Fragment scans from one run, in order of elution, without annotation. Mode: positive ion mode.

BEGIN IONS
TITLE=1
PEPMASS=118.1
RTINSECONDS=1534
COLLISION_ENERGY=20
118.1 100
END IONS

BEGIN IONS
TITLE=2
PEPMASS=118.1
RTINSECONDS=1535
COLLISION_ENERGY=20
118.1 100
END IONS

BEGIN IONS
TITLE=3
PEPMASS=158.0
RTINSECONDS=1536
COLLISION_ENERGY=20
99.0 100
117.0 51
END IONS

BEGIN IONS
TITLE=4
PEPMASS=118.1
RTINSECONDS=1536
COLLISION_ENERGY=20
118.1 100
END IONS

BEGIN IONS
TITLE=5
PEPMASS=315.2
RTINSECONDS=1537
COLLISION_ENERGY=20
315.2 100
END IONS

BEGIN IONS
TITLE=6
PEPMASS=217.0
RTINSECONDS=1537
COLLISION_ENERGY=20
99.0 100
END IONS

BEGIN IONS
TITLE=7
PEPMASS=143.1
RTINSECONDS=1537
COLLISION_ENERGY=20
83.0 100
END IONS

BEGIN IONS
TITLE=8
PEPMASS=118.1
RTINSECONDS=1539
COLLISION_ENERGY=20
118.1 100
END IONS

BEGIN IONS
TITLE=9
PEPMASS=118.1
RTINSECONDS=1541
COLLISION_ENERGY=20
118.1 100
END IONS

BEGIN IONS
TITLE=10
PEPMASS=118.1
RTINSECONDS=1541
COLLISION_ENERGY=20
118.1 100
END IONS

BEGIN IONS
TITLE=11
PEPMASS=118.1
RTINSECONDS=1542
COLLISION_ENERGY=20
118.1 100
END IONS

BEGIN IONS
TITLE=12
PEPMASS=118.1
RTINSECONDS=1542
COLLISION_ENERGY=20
118.1 100
END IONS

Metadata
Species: Homo sapiens
Acquired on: Bruker Impact II QqTOF
This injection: material: serum; method: HILIC; SeQuant ZIC-pHILIC Column; Bruker Impact II QqTOF; clinical group: compensated NAFLD-related cirrhosis; chromatography: HILIC; SeQuant ZIC-pHILIC Column
Title: Cirrhosis-related metabolomics study
